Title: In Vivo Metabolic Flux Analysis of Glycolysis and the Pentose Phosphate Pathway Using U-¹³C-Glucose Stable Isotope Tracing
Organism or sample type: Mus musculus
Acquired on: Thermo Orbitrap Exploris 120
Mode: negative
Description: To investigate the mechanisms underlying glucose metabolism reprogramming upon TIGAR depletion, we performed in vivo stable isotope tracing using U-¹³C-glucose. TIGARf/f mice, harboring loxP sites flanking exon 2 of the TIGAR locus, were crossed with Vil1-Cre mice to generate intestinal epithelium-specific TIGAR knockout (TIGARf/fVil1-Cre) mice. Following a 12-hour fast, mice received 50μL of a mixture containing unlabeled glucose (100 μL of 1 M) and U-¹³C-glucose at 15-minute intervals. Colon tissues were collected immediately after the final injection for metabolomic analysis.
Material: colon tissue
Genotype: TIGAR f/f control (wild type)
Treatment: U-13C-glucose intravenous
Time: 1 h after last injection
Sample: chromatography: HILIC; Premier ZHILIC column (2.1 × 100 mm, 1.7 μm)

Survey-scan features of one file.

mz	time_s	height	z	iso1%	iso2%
99.009	268	2.8e5	-	-	-
259.013	268	9.6e5	1	7	-
272.086	268	8.0e5	1	27	17
116.929	268	8.0e5	-	-	-
134.895	268	3.6e5	-	-	-
72.009	268	2.2e5	-	-	-
262.054	268	2.2e5	1	18	-
289.065	268	1.7e5	-	-	-
230.115	268	6.0e5	1	9	-
105.039	268	3.8e5	-	-	-
191.067	268	2.3e5	-	-	-
216.024	269	6.3e5	1	6	-
213.049	269	2.2e5	-	-	-
147.030	269	6.2e5	-	-	-
307.067	269	6.6e5	1	19	-
134.895	269	5.3e5	-	-	-
87.009	269	4.8e5	-	-	-
105.039	269	3.5e5	-	-	-
189.013	270	1.0e6	1	9	-
220.007	270	2.4e5	-	-	-
186.038	270	4.3e5	1	14	-
136.892	270	1.6e5	-	-	-
179.056	270	6.8e5	-	-	-
99.008	270	2.8e5	-	-	-
194.906	271	1.2e6	-	-	-
146.966	271	3.8e5	-	-	-
154.947	271	3.1e5	-	-	-
172.958	271	2.2e5	-	-	-
195.906	271	1.7e5	-	-	-
134.895	271	4.2e5	-	-	-
89.024	272	9.6e5	-	-	-
278.981	272	5.3e5	-	-	-
111.009	272	6.5e5	-	-	-
404.105	272	4.9e5	1	19	-
125.024	272	2.2e5	-	-	-
88.012	273	4.1e5	-	-	-
170.046	273	1.7e5	-	-	-
162.049	273	8.1e5	-	-	-
112.052	273	7.5e5	-	-	-
377.086	273	6.0e5	1	17	46
158.939	273	4.2e5	-	-	-
117.019	273	1.5e6	-	-	-
154.062	273	1.5e6	-	-	-
159.030	273	1.1e6	-	-	-
253.145	273	2.8e5	-	-	-
163.025	273	5.3e5	-	-	-
85.004	273	4.3e5	-	-	-
284.099	273	4.2e5	-	-	-
88.040	273	3.2e5	-	-	-
293.176	273	3.2e5	-	-	-
166.975	273	2.2e5	-	-	-
95.025	273	1.9e5	-	-	-
200.955	273	1.7e5	-	-	-
103.004	274	1.2e6	1	11	-
96.970	274	7.7e5	-	-	-
291.091	274	4.2e5	-	-	-
72.009	274	3.0e5	-	-	-
169.012	274	2.8e5	-	-	-
225.099	274	2.6e5	-	-	-
238.156	274	1.2e6	1	11	-
178.072	274	1.2e6	1	11	-
90.019	274	1.2e6	-	-	-
124.007	274	1.2e6	-	-	-
170.046	274	1.1e6	-	-	-
119.035	274	1.1e6	-	-	-
220.083	274	8.1e5	-	-	-
217.119	274	7.1e5	-	-	-
317.129	274	6.8e5	-	-	-
265.148	274	6.2e5	-	-	-
146.065	274	5.8e5	-	-	-
118.051	274	5.8e5	-	-	-
232.094	274	5.8e5	-	-	-
172.053	274	4.8e5	-	-	-
201.025	274	4.7e5	-	-	-
78.959	274	4.3e5	-	-	-
185.076	274	3.4e5	-	-	-
244.130	274	3.3e5	-	-	-
221.086	274	2.8e5	-	-	-
98.061	274	2.7e5	-	-	-
486.999	274	2.5e5	-	-	-
341.030	274	2.5e5	-	-	-
299.136	274	2.5e5	-	-	-
547.169	274	2.4e5	-	-	-
199.001	274	2.4e5	-	-	-
168.078	274	2.4e5	-	-	-
236.105	274	2.4e5	-	-	-
368.109	274	2.3e5	-	-	-
166.984	274	2.1e5	-	-	-
160.062	274	2.1e5	-	-	-
123.048	274	1.9e5	-	-	-
197.155	274	1.8e5	-	-	-
114.020	274	6.1e5	-	-	-
127.051	274	4.6e5	-	-	-
117.929	274	3.8e5	-	-	-
234.976	274	3.7e5	-	-	-
390.102	274	3.3e5	-	-	-
223.093	274	2.5e5	-	-	-
120.032	274	2.4e5	-	-	-
283.029	274	2.2e5	-	-	-
384.098	274	2.2e5	-	-	-
